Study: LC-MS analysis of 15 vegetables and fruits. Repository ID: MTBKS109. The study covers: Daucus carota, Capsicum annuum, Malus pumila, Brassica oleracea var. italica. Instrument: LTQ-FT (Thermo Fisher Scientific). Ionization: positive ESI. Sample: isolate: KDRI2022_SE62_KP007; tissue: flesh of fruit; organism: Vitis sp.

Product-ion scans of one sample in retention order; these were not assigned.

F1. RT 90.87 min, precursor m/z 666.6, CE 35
mz:649.2 ab:20
mz:648.3 ab:100
mz:631.7 ab:18
mz:630.7 ab:43
mz:620.7 ab:16
mz:619.4 ab:28
mz:617.2 ab:51
mz:615.8 ab:13
mz:611.8 ab:26
mz:610.3 ab:32
mz:606.4 ab:15
mz:593.0 ab:46
mz:588.1 ab:23
mz:584.3 ab:13
mz:565.6 ab:14
mz:549.2 ab:20
mz:546.1 ab:15
mz:532.6 ab:26
mz:519.3 ab:14
mz:511.2 ab:17
mz:507.3 ab:24
mz:495.2 ab:13
mz:494.5 ab:35
mz:490.0 ab:14
mz:473.6 ab:12
mz:469.1 ab:12
mz:462.3 ab:17
mz:439.7 ab:20
mz:430.4 ab:12
mz:400.3 ab:21
mz:378.3 ab:34
mz:323.4 ab:46
mz:312.7 ab:12
mz:268.2 ab:12
mz:249.0 ab:13
mz:209.0 ab:12

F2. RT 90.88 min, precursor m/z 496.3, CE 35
mz:478.5 ab:100
mz:438.4 ab:2
mz:184.0 ab:33

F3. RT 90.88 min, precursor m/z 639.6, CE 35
mz:630.0 ab:6
mz:622.2 ab:12
mz:621.4 ab:100
mz:619.5 ab:4
mz:611.6 ab:22
mz:609.1 ab:7
mz:593.3 ab:12
mz:590.5 ab:8
mz:579.4 ab:9
mz:565.3 ab:18
mz:523.7 ab:6
mz:509.3 ab:7
mz:507.4 ab:5
mz:467.3 ab:6
mz:435.2 ab:6
mz:433.4 ab:5
mz:417.6 ab:6
mz:409.3 ab:5
mz:406.9 ab:39
mz:389.2 ab:56
mz:387.2 ab:25
mz:377.5 ab:5
mz:371.4 ab:16
mz:369.3 ab:21
mz:367.4 ab:6
mz:363.1 ab:5
mz:341.3 ab:4
mz:333.4 ab:5
mz:313.3 ab:4
mz:311.4 ab:9
mz:308.3 ab:4
mz:285.2 ab:7
mz:281.1 ab:4
mz:251.2 ab:6
mz:249.2 ab:5
mz:234.8 ab:4

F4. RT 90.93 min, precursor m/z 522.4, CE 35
mz:504.4 ab:79
mz:184.1 ab:100

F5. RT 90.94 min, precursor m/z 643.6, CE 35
mz:625.5 ab:100
mz:613.6 ab:22
mz:611.5 ab:23
mz:607.3 ab:57
mz:588.9 ab:17
mz:585.4 ab:17
mz:583.2 ab:28
mz:575.8 ab:48
mz:569.1 ab:59
mz:566.2 ab:23
mz:551.3 ab:33
mz:546.3 ab:36
mz:541.4 ab:38
mz:536.5 ab:18
mz:514.9 ab:28
mz:513.2 ab:58
mz:505.5 ab:23
mz:494.5 ab:21
mz:481.3 ab:29
mz:469.1 ab:17
mz:437.3 ab:20
mz:421.1 ab:27
mz:395.7 ab:21
mz:374.4 ab:26
mz:364.0 ab:26
mz:355.9 ab:18
mz:338.8 ab:19
mz:335.5 ab:55
mz:331.3 ab:17
mz:308.2 ab:24
mz:307.1 ab:22
mz:301.1 ab:17
mz:267.1 ab:22
mz:258.7 ab:16
mz:237.4 ab:27
mz:225.1 ab:23

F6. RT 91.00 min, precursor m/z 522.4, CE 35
mz:505.4 ab:2
mz:504.4 ab:83
mz:184.0 ab:100

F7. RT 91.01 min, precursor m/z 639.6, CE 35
mz:622.7 ab:19
mz:621.4 ab:100
mz:611.4 ab:24
mz:603.4 ab:13
mz:585.5 ab:6
mz:551.4 ab:6
mz:541.2 ab:8
mz:535.5 ab:7
mz:493.5 ab:15
mz:489.2 ab:9
mz:483.4 ab:7
mz:477.4 ab:7
mz:465.4 ab:7
mz:464.5 ab:9
mz:443.6 ab:6
mz:427.3 ab:6
mz:423.5 ab:8
mz:411.3 ab:7
mz:407.1 ab:13
mz:406.3 ab:32
mz:389.3 ab:62
mz:387.2 ab:42
mz:371.3 ab:11
mz:369.2 ab:19
mz:355.5 ab:6
mz:353.3 ab:15
mz:341.3 ab:7
mz:333.6 ab:5
mz:324.4 ab:6
mz:264.8 ab:10
mz:253.1 ab:7
mz:249.3 ab:7
mz:229.0 ab:6
mz:205.0 ab:10
mz:203.1 ab:8
mz:191.0 ab:12

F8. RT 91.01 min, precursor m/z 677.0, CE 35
mz:659.5 ab:100
mz:658.7 ab:78
mz:645.5 ab:18
mz:644.7 ab:23
mz:641.0 ab:27
mz:622.4 ab:10
mz:618.8 ab:35
mz:617.3 ab:19
mz:613.2 ab:9
mz:603.6 ab:22
mz:597.5 ab:11
mz:571.5 ab:20
mz:543.6 ab:12
mz:541.3 ab:25
mz:530.7 ab:11
mz:516.4 ab:10
mz:504.6 ab:10
mz:497.4 ab:12
mz:487.4 ab:32
mz:481.4 ab:12
mz:470.4 ab:11
mz:448.2 ab:10
mz:432.6 ab:12
mz:419.2 ab:11
mz:408.3 ab:11
mz:392.2 ab:10
mz:391.4 ab:14
mz:375.9 ab:21
mz:365.2 ab:12
mz:363.4 ab:14
mz:355.0 ab:16
mz:341.1 ab:27
mz:326.3 ab:10
mz:322.4 ab:10
mz:267.5 ab:12
mz:224.7 ab:23

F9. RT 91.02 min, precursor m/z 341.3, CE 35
mz:323.3 ab:100
mz:305.3 ab:3
mz:295.3 ab:4
mz:247.1 ab:5
mz:187.1 ab:2
mz:173.0 ab:5
mz:169.0 ab:4
mz:159.0 ab:3
mz:143.0 ab:2
mz:135.1 ab:3
mz:121.0 ab:3

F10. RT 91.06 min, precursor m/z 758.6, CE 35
mz:744.3 ab:69
mz:740.3 ab:61
mz:728.5 ab:47
mz:724.7 ab:30
mz:716.4 ab:39
mz:715.7 ab:94
mz:709.8 ab:46
mz:691.1 ab:43
mz:684.5 ab:84
mz:680.6 ab:39
mz:671.7 ab:54
mz:667.7 ab:48
mz:657.6 ab:94
mz:642.2 ab:77
mz:640.5 ab:49
mz:638.8 ab:54
mz:628.1 ab:100
mz:599.6 ab:30
mz:586.5 ab:75
mz:547.0 ab:33
mz:539.5 ab:83
mz:528.5 ab:42
mz:502.5 ab:36
mz:496.6 ab:44
mz:471.5 ab:58
mz:469.5 ab:67
mz:446.4 ab:57
mz:428.5 ab:36
mz:420.3 ab:31
mz:357.4 ab:34
mz:342.4 ab:38
mz:341.1 ab:52
mz:338.3 ab:66
mz:325.2 ab:75
mz:321.6 ab:44
mz:315.3 ab:31

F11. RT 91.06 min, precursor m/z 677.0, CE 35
mz:659.8 ab:33
mz:659.1 ab:90
mz:658.2 ab:59
mz:645.4 ab:14
mz:643.4 ab:32
mz:641.4 ab:26
mz:640.7 ab:100
mz:627.7 ab:16
mz:619.4 ab:39
mz:591.4 ab:18
mz:589.5 ab:18
mz:588.4 ab:26
mz:573.5 ab:39
mz:563.3 ab:18
mz:531.5 ab:41
mz:503.4 ab:22
mz:487.3 ab:44
mz:477.0 ab:20
mz:460.6 ab:14
mz:459.6 ab:23
mz:447.3 ab:26
mz:433.2 ab:32
mz:391.2 ab:15
mz:364.3 ab:29
mz:355.2 ab:19
mz:348.0 ab:14
mz:340.3 ab:29
mz:329.1 ab:14
mz:325.4 ab:27
mz:320.9 ab:20
mz:315.5 ab:16
mz:287.6 ab:13
mz:267.1 ab:22
mz:243.2 ab:30
mz:221.0 ab:26
mz:199.1 ab:33

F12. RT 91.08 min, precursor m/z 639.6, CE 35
mz:622.4 ab:14
mz:621.4 ab:100
mz:611.6 ab:24
mz:610.7 ab:7
mz:603.6 ab:5
mz:598.1 ab:5
mz:593.3 ab:8
mz:589.8 ab:5
mz:581.4 ab:10
mz:580.4 ab:10
mz:550.8 ab:11
mz:493.5 ab:7
mz:477.0 ab:16
mz:459.2 ab:7
mz:444.8 ab:7
mz:406.9 ab:19
mz:406.3 ab:25
mz:395.2 ab:6
mz:389.3 ab:87
mz:387.2 ab:30
mz:372.1 ab:11
mz:371.4 ab:27
mz:369.5 ab:27
mz:359.3 ab:7
mz:353.2 ab:8
mz:343.3 ab:5
mz:342.3 ab:13
mz:311.2 ab:8
mz:309.2 ab:5
mz:305.2 ab:7
mz:303.2 ab:8
mz:300.7 ab:6
mz:291.1 ab:8
mz:272.4 ab:7
mz:261.0 ab:5
mz:249.2 ab:6

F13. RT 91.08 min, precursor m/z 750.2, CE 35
mz:733.1 ab:30
mz:732.2 ab:19
mz:731.5 ab:84
mz:722.2 ab:24
mz:714.8 ab:33
mz:713.8 ab:100
mz:703.7 ab:24
mz:694.0 ab:26
mz:690.7 ab:22
mz:689.5 ab:54
mz:676.1 ab:40
mz:662.2 ab:30
mz:660.1 ab:26
mz:647.4 ab:19
mz:630.5 ab:24
mz:620.2 ab:38
mz:589.2 ab:23
mz:585.5 ab:43
mz:582.4 ab:27
mz:577.6 ab:19
mz:539.4 ab:31
mz:536.5 ab:31
mz:531.5 ab:31
mz:529.6 ab:22
mz:520.3 ab:50
mz:519.3 ab:30
mz:488.4 ab:21
mz:428.3 ab:26
mz:427.6 ab:21
mz:414.7 ab:18
mz:405.2 ab:35
mz:378.0 ab:26
mz:368.6 ab:41
mz:365.4 ab:25
mz:363.0 ab:28
mz:307.3 ab:62

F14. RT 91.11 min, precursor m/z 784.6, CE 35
mz:767.7 ab:16
mz:766.2 ab:100
mz:748.4 ab:47
mz:741.6 ab:45
mz:738.4 ab:28
mz:735.4 ab:36
mz:729.0 ab:26
mz:724.3 ab:16
mz:717.5 ab:55
mz:715.5 ab:14
mz:698.6 ab:31
mz:697.8 ab:25
mz:696.8 ab:52
mz:694.0 ab:27
mz:685.1 ab:55
mz:683.6 ab:30
mz:676.4 ab:24
mz:654.3 ab:39
mz:641.9 ab:27
mz:595.6 ab:12
mz:538.7 ab:36
mz:522.3 ab:35
mz:520.5 ab:23
mz:504.2 ab:20
mz:502.6 ab:54
mz:467.3 ab:46
mz:466.2 ab:11
mz:447.3 ab:35
mz:441.0 ab:39
mz:437.1 ab:33
mz:429.1 ab:51
mz:380.3 ab:26
mz:351.2 ab:24
mz:337.1 ab:12
mz:266.1 ab:21
mz:263.1 ab:16

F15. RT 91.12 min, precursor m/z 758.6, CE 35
mz:747.0 ab:20
mz:740.6 ab:46
mz:739.7 ab:100
mz:736.9 ab:36
mz:722.3 ab:18
mz:713.1 ab:32
mz:701.7 ab:51
mz:698.4 ab:54
mz:696.3 ab:28
mz:691.4 ab:17
mz:690.3 ab:23
mz:682.1 ab:25
mz:670.5 ab:76
mz:659.6 ab:19
mz:652.3 ab:26
mz:648.5 ab:16
mz:645.4 ab:17
mz:602.4 ab:34
mz:573.6 ab:29
mz:526.4 ab:17
mz:523.6 ab:17
mz:508.7 ab:32
mz:496.3 ab:31
mz:470.3 ab:17
mz:463.3 ab:16
mz:411.0 ab:28
mz:399.1 ab:21
mz:380.9 ab:33
mz:376.7 ab:22
mz:371.1 ab:21
mz:341.3 ab:40
mz:330.2 ab:18
mz:300.0 ab:27
mz:285.4 ab:17
mz:281.1 ab:17
mz:270.1 ab:23

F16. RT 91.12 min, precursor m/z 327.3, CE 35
mz:310.2 ab:100
mz:297.1 ab:3
mz:292.3 ab:3
mz:282.3 ab:7
mz:250.3 ab:6
mz:228.1 ab:3
mz:214.1 ab:5
mz:213.2 ab:2
mz:200.2 ab:3
mz:143.0 ab:2
mz:110.9 ab:2
mz:96.9 ab:2

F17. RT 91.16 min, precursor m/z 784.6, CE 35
mz:766.5 ab:100
mz:765.4 ab:17
mz:754.0 ab:87
mz:749.6 ab:24
mz:747.4 ab:20
mz:740.1 ab:48
mz:738.9 ab:82
mz:728.3 ab:24
mz:726.3 ab:39
mz:725.3 ab:31
mz:724.5 ab:76
mz:722.2 ab:66
mz:709.1 ab:16
mz:700.7 ab:45
mz:694.5 ab:70
mz:682.5 ab:23
mz:653.3 ab:17
mz:637.1 ab:79
mz:611.4 ab:18
mz:604.9 ab:63
mz:564.5 ab:35
mz:555.1 ab:42
mz:533.1 ab:42
mz:527.6 ab:33
mz:502.7 ab:40
mz:459.4 ab:60
mz:423.0 ab:45
mz:403.4 ab:74
mz:392.4 ab:20
mz:380.5 ab:24
mz:377.5 ab:21
mz:375.1 ab:66
mz:361.5 ab:54
mz:330.9 ab:43
mz:309.6 ab:27
mz:254.9 ab:38

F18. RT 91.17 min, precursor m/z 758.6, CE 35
mz:758.7 ab:18
mz:741.7 ab:48
mz:740.3 ab:100
mz:722.8 ab:26
mz:715.8 ab:19
mz:713.9 ab:22
mz:712.9 ab:11
mz:711.8 ab:14
mz:709.5 ab:24
mz:708.2 ab:13
mz:701.8 ab:34
mz:699.5 ab:42
mz:698.8 ab:20
mz:687.6 ab:31
mz:677.5 ab:18
mz:674.9 ab:12
mz:668.5 ab:16
mz:660.9 ab:34
mz:643.8 ab:24
mz:633.3 ab:18
mz:625.5 ab:16
mz:589.0 ab:20
mz:585.7 ab:14
mz:577.4 ab:23
mz:571.4 ab:12
mz:512.5 ab:23
mz:509.0 ab:42
mz:502.6 ab:12
mz:478.5 ab:13
mz:416.8 ab:24
mz:381.1 ab:32
mz:365.3 ab:20
mz:347.4 ab:11
mz:330.3 ab:14
mz:267.5 ab:13
mz:266.2 ab:12

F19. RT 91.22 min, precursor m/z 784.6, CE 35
mz:767.1 ab:22
mz:766.3 ab:100
mz:757.1 ab:11
mz:752.0 ab:16
mz:749.4 ab:31
mz:741.6 ab:8
mz:739.7 ab:20
mz:737.0 ab:10
mz:731.0 ab:35
mz:724.4 ab:36
mz:721.6 ab:18
mz:720.7 ab:15
mz:713.3 ab:13
mz:699.3 ab:11
mz:696.9 ab:19
mz:694.5 ab:37
mz:672.2 ab:11
mz:668.2 ab:13
mz:655.8 ab:18
mz:652.2 ab:10
mz:583.5 ab:10
mz:578.3 ab:10
mz:544.5 ab:18
mz:508.4 ab:15
mz:502.3 ab:7
mz:478.1 ab:16
mz:459.3 ab:7
mz:455.7 ab:11
mz:447.1 ab:10
mz:444.1 ab:15
mz:437.2 ab:8
mz:412.3 ab:43
mz:394.5 ab:8
mz:375.4 ab:7
mz:309.0 ab:11
mz:270.1 ab:17

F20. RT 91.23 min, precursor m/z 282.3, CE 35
mz:273.3 ab:2
mz:265.2 ab:100
mz:264.4 ab:12
mz:247.2 ab:85
mz:246.5 ab:8
mz:240.2 ab:4
mz:226.2 ab:6
mz:223.0 ab:3
mz:212.2 ab:5
mz:198.1 ab:4
mz:191.1 ab:5
mz:184.1 ab:5
mz:177.1 ab:7
mz:170.0 ab:4
mz:165.1 ab:4
mz:163.1 ab:6
mz:156.1 ab:6
mz:153.1 ab:2
mz:151.1 ab:3
mz:148.9 ab:9
mz:142.1 ab:4
mz:139.1 ab:3
mz:137.1 ab:3
mz:135.0 ab:7
mz:128.1 ab:5
mz:125.0 ab:4
mz:123.0 ab:5
mz:120.9 ab:4
mz:114.0 ab:2
mz:111.0 ab:4
mz:109.0 ab:4
mz:100.0 ab:2
mz:97.0 ab:4
mz:94.9 ab:6

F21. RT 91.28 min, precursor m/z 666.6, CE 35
mz:649.3 ab:31
mz:648.5 ab:100
mz:647.1 ab:10
mz:635.2 ab:9
mz:630.8 ab:20
mz:625.2 ab:41
mz:622.5 ab:21
mz:620.4 ab:23
mz:610.4 ab:9
mz:608.2 ab:21
mz:606.1 ab:19
mz:604.2 ab:23
mz:598.8 ab:12
mz:590.4 ab:14
mz:588.4 ab:12
mz:574.2 ab:9
mz:536.7 ab:15
mz:534.6 ab:14
mz:506.6 ab:17
mz:496.2 ab:10
mz:492.6 ab:11
mz:459.3 ab:11
mz:418.3 ab:10
mz:404.5 ab:22
mz:354.3 ab:9
mz:353.4 ab:24
mz:347.5 ab:17
mz:330.5 ab:13
mz:325.3 ab:37
mz:315.1 ab:10
mz:309.1 ab:10
mz:284.4 ab:10
mz:253.2 ab:11
mz:227.3 ab:12
mz:223.9 ab:17
mz:191.4 ab:13

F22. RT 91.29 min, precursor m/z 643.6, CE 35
mz:626.3 ab:66
mz:625.3 ab:97
mz:616.1 ab:46
mz:614.5 ab:36
mz:599.4 ab:37
mz:594.1 ab:33
mz:589.7 ab:36
mz:585.7 ab:75
mz:576.4 ab:40
mz:571.8 ab:41
mz:569.5 ab:32
mz:555.3 ab:44
mz:545.7 ab:45
mz:538.6 ab:26
mz:537.1 ab:32
mz:506.0 ab:35
mz:493.4 ab:44
mz:483.3 ab:52
mz:471.4 ab:28
mz:441.2 ab:26
mz:423.2 ab:69
mz:419.3 ab:60
mz:397.2 ab:34
mz:390.3 ab:32
mz:383.4 ab:39
mz:381.5 ab:68
mz:341.2 ab:35
mz:337.2 ab:27
mz:336.4 ab:29
mz:335.4 ab:100
mz:333.3 ab:77
mz:308.4 ab:78
mz:279.0 ab:26
mz:266.4 ab:29
mz:263.5 ab:27
mz:257.7 ab:27

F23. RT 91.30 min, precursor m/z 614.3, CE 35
mz:605.6 ab:16
mz:597.3 ab:49
mz:596.4 ab:100
mz:595.4 ab:8
mz:583.2 ab:27
mz:581.9 ab:10
mz:579.2 ab:9
mz:572.5 ab:32
mz:567.6 ab:83
mz:565.1 ab:14
mz:560.8 ab:14
mz:555.9 ab:12
mz:555.2 ab:11
mz:546.7 ab:19
mz:524.6 ab:18
mz:486.1 ab:16
mz:481.7 ab:12
mz:475.3 ab:9
mz:467.5 ab:16
mz:466.8 ab:25
mz:456.7 ab:14
mz:451.6 ab:13
mz:439.2 ab:11
mz:426.4 ab:8
mz:423.5 ab:18
mz:396.1 ab:11
mz:377.3 ab:17
mz:371.3 ab:8
mz:365.2 ab:9
mz:345.4 ab:13
mz:335.7 ab:15
mz:309.4 ab:10
mz:305.1 ab:12
mz:303.4 ab:17
mz:253.3 ab:9
mz:226.7 ab:9

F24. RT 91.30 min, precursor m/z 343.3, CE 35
mz:325.3 ab:100
mz:307.2 ab:4
mz:301.3 ab:3
mz:249.4 ab:3
mz:137.1 ab:2
mz:123.0 ab:3
mz:111.0 ab:3

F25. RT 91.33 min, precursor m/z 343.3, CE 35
mz:325.2 ab:100
mz:307.3 ab:5
mz:301.2 ab:4
mz:249.3 ab:3
mz:123.1 ab:3
mz:109.0 ab:3

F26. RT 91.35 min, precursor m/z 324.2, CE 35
mz:268.1 ab:100
mz:212.0 ab:5

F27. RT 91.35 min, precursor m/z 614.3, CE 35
mz:597.5 ab:69
mz:596.4 ab:100
mz:595.4 ab:28
mz:582.3 ab:23
mz:579.3 ab:23
mz:569.5 ab:26
mz:568.3 ab:83
mz:567.6 ab:73
mz:551.5 ab:39
mz:550.8 ab:29
mz:547.1 ab:78
mz:528.7 ab:47
mz:518.3 ab:20
mz:509.1 ab:34
mz:482.4 ab:15
mz:480.3 ab:15
mz:466.2 ab:20
mz:453.4 ab:15
mz:448.3 ab:18
mz:432.3 ab:30
mz:419.3 ab:17
mz:399.3 ab:17
mz:388.0 ab:15
mz:385.2 ab:21
mz:381.3 ab:21
mz:379.3 ab:30
mz:374.7 ab:14
mz:361.3 ab:26
mz:353.5 ab:17
mz:341.4 ab:49
mz:339.5 ab:13
mz:331.3 ab:26
mz:322.8 ab:20
mz:308.4 ab:22
mz:285.0 ab:29
mz:225.2 ab:14

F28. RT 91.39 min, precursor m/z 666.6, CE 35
mz:649.8 ab:16
mz:648.2 ab:100
mz:639.8 ab:23
mz:631.8 ab:15
mz:630.7 ab:7
mz:624.9 ab:35
mz:619.7 ab:14
mz:617.5 ab:12
mz:613.3 ab:39
mz:606.5 ab:15
mz:594.1 ab:9
mz:551.3 ab:10
mz:550.2 ab:14
mz:533.4 ab:9
mz:531.2 ab:16
mz:517.4 ab:8
mz:516.3 ab:8
mz:506.2 ab:30
mz:499.5 ab:12
mz:487.3 ab:10
mz:485.8 ab:11
mz:482.6 ab:16
mz:476.5 ab:9
mz:474.2 ab:9
mz:430.7 ab:11
mz:418.2 ab:41
mz:412.2 ab:13
mz:390.3 ab:7
mz:363.5 ab:18
mz:361.0 ab:15
mz:341.4 ab:27
mz:329.3 ab:8
mz:315.1 ab:18
mz:311.5 ab:26
mz:296.2 ab:13
mz:227.3 ab:8

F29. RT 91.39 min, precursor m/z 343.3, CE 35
mz:325.2 ab:100
mz:307.2 ab:6
mz:301.1 ab:4
mz:255.2 ab:2
mz:175.1 ab:3
mz:137.0 ab:2
mz:123.0 ab:3
mz:109.0 ab:3

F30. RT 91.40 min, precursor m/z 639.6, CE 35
mz:623.4 ab:10
mz:622.6 ab:100
mz:621.5 ab:34
mz:612.7 ab:10
mz:611.5 ab:10
mz:605.5 ab:13
mz:603.7 ab:7
mz:594.5 ab:36
mz:591.2 ab:7
mz:587.0 ab:16
mz:585.9 ab:13
mz:573.8 ab:10
mz:554.5 ab:17
mz:551.2 ab:13
mz:509.9 ab:14
mz:499.3 ab:11
mz:467.5 ab:10
mz:431.0 ab:8
mz:407.9 ab:33
mz:407.0 ab:37
mz:393.0 ab:19
mz:390.4 ab:15
mz:389.4 ab:81
mz:387.1 ab:30
mz:372.4 ab:26
mz:371.3 ab:19
mz:369.5 ab:30
mz:360.3 ab:12
mz:333.3 ab:9
mz:322.8 ab:7
mz:295.1 ab:10
mz:294.1 ab:8
mz:277.0 ab:8
mz:253.3 ab:13
mz:249.2 ab:11
mz:197.1 ab:13

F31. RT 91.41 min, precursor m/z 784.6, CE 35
mz:767.5 ab:100
mz:749.7 ab:52
mz:739.0 ab:100
mz:725.6 ab:31
mz:717.2 ab:41
mz:711.5 ab:37
mz:665.6 ab:49
mz:654.4 ab:45
mz:651.0 ab:63
mz:647.4 ab:35
mz:641.2 ab:34
mz:639.0 ab:77
mz:637.2 ab:28
mz:627.2 ab:19
mz:619.2 ab:51
mz:613.1 ab:38
mz:610.3 ab:60
mz:563.1 ab:34
mz:549.5 ab:31
mz:539.7 ab:45
mz:533.6 ab:17
mz:531.8 ab:17
mz:519.6 ab:25
mz:505.5 ab:49
mz:503.5 ab:19
mz:463.3 ab:40
mz:413.2 ab:23
mz:407.2 ab:27
mz:401.6 ab:25
mz:371.6 ab:28
mz:357.3 ab:74
mz:351.4 ab:47
mz:309.3 ab:56
mz:300.2 ab:27
mz:295.2 ab:29
mz:281.0 ab:51

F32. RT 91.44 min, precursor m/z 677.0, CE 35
mz:659.9 ab:47
mz:659.3 ab:67
mz:658.6 ab:100
mz:641.1 ab:23
mz:631.6 ab:31
mz:618.4 ab:49
mz:617.4 ab:90
mz:605.2 ab:18
mz:591.6 ab:19
mz:585.2 ab:17
mz:573.6 ab:28
mz:561.6 ab:19
mz:560.7 ab:20
mz:559.9 ab:17
mz:547.7 ab:42
mz:545.4 ab:19
mz:525.5 ab:17
mz:522.4 ab:16
mz:517.4 ab:32
mz:503.2 ab:16
mz:479.2 ab:23
mz:463.0 ab:16
mz:445.4 ab:17
mz:439.9 ab:28
mz:425.4 ab:38
mz:391.4 ab:33
mz:389.1 ab:30
mz:383.4 ab:24
mz:377.3 ab:16
mz:355.1 ab:23
mz:329.4 ab:21
mz:323.4 ab:30
mz:301.0 ab:29
mz:283.3 ab:24
mz:275.0 ab:36
mz:261.2 ab:21

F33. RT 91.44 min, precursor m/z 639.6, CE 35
mz:622.6 ab:13
mz:621.5 ab:85
mz:612.3 ab:5
mz:611.5 ab:22
mz:607.5 ab:5
mz:595.1 ab:4
mz:579.5 ab:19
mz:578.2 ab:4
mz:565.3 ab:9
mz:564.4 ab:7
mz:559.4 ab:6
mz:539.5 ab:5
mz:535.2 ab:6
mz:534.4 ab:13
mz:532.6 ab:4
mz:507.7 ab:6
mz:478.1 ab:11
mz:451.5 ab:4
mz:411.2 ab:15
mz:407.2 ab:35
mz:406.4 ab:25
mz:405.1 ab:10
mz:389.2 ab:100
mz:387.3 ab:22
mz:385.7 ab:7
mz:373.3 ab:7
mz:371.2 ab:23
mz:369.4 ab:10
mz:367.4 ab:4
mz:349.2 ab:5
mz:343.3 ab:7
mz:341.2 ab:9
mz:293.2 ab:8
mz:285.0 ab:9
mz:251.2 ab:6
mz:203.0 ab:10

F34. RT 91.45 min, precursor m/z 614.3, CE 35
mz:597.3 ab:100
mz:596.3 ab:86
mz:595.4 ab:20
mz:590.9 ab:67
mz:581.4 ab:19
mz:580.5 ab:13
mz:578.3 ab:36
mz:572.3 ab:44
mz:568.7 ab:86
mz:567.7 ab:67
mz:566.2 ab:18
mz:555.1 ab:63
mz:551.4 ab:17
mz:544.3 ab:21
mz:537.5 ab:14
mz:526.5 ab:28
mz:510.7 ab:21
mz:499.1 ab:20
mz:469.3 ab:39
mz:455.5 ab:23
mz:439.3 ab:44
mz:419.3 ab:13
mz:411.9 ab:46
mz:402.4 ab:13
mz:387.3 ab:25
mz:367.2 ab:14
mz:357.0 ab:16
mz:327.2 ab:19
mz:323.2 ab:38
mz:319.2 ab:29
mz:308.3 ab:14
mz:306.6 ab:22
mz:305.3 ab:29
mz:283.1 ab:14
mz:265.1 ab:16
mz:220.9 ab:13

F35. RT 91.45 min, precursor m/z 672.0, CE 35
mz:655.5 ab:29
mz:654.8 ab:25
mz:653.5 ab:100
mz:648.8 ab:5
mz:640.2 ab:8
mz:635.8 ab:15
mz:625.5 ab:12
mz:613.3 ab:9
mz:604.5 ab:4
mz:597.8 ab:9
mz:593.5 ab:3
mz:587.3 ab:5
mz:583.3 ab:7
mz:577.1 ab:4
mz:567.6 ab:5
mz:551.4 ab:17
mz:541.1 ab:3
mz:539.8 ab:6
mz:536.0 ab:7
mz:527.8 ab:7
mz:523.4 ab:6
mz:503.0 ab:4
mz:485.3 ab:3
mz:467.4 ab:4
mz:461.4 ab:5
mz:449.5 ab:5
mz:423.5 ab:3
mz:385.4 ab:4
mz:373.5 ab:6
mz:367.3 ab:4
mz:323.0 ab:6
mz:315.3 ab:5
mz:307.1 ab:10
mz:265.2 ab:3
mz:226.6 ab:6
mz:220.3 ab:5

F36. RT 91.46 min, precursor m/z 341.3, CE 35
mz:325.2 ab:100
mz:307.2 ab:5
mz:301.3 ab:3
mz:255.1 ab:3
mz:175.1 ab:2
mz:122.9 ab:3
mz:109.0 ab:5

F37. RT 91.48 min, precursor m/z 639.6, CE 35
mz:624.8 ab:5
mz:621.4 ab:100
mz:611.6 ab:29
mz:608.7 ab:15
mz:603.4 ab:11
mz:581.5 ab:9
mz:569.8 ab:7
mz:551.3 ab:9
mz:545.1 ab:4
mz:511.2 ab:8
mz:507.9 ab:4
mz:495.5 ab:6
mz:463.2 ab:4
mz:449.2 ab:4
mz:431.2 ab:5
mz:428.9 ab:4
mz:419.3 ab:9
mz:412.1 ab:4
mz:407.0 ab:56
mz:389.4 ab:96
mz:387.2 ab:17
mz:381.2 ab:4
mz:373.8 ab:4
mz:371.2 ab:12
mz:369.3 ab:16
mz:360.2 ab:4
mz:357.9 ab:6
mz:341.3 ab:14
mz:333.2 ab:6
mz:295.3 ab:4
mz:285.1 ab:8
mz:283.1 ab:5
mz:275.0 ab:4
mz:232.7 ab:4
mz:205.0 ab:8
mz:191.1 ab:9

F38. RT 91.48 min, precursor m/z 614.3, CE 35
mz:597.5 ab:78
mz:596.3 ab:100
mz:595.4 ab:22
mz:573.2 ab:37
mz:572.2 ab:9
mz:568.5 ab:70
mz:567.4 ab:24
mz:564.9 ab:14
mz:561.3 ab:11
mz:559.5 ab:11
mz:556.4 ab:12
mz:554.6 ab:14
mz:545.7 ab:9
mz:532.3 ab:10
mz:531.5 ab:9
mz:516.2 ab:16
mz:511.0 ab:9
mz:510.2 ab:10
mz:483.5 ab:17
mz:480.2 ab:9
mz:464.7 ab:17
mz:433.4 ab:9
mz:412.2 ab:11
mz:397.2 ab:9
mz:391.2 ab:15
mz:382.1 ab:14
mz:379.1 ab:18
mz:371.1 ab:12
mz:369.1 ab:9
mz:365.4 ab:9
mz:363.4 ab:10
mz:309.3 ab:16
mz:307.3 ab:42
mz:282.5 ab:15
mz:277.2 ab:9
mz:265.3 ab:8

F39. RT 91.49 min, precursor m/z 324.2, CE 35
mz:306.1 ab:2
mz:268.1 ab:100
mz:212.1 ab:3

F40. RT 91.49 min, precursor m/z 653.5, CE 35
mz:635.5 ab:100
mz:618.5 ab:3
mz:615.4 ab:3
mz:599.5 ab:4
mz:595.4 ab:2
mz:593.5 ab:4
mz:565.5 ab:7
mz:505.2 ab:3
mz:471.4 ab:3
mz:458.2 ab:2
mz:443.5 ab:4
mz:403.4 ab:5
mz:395.4 ab:4
mz:383.4 ab:2
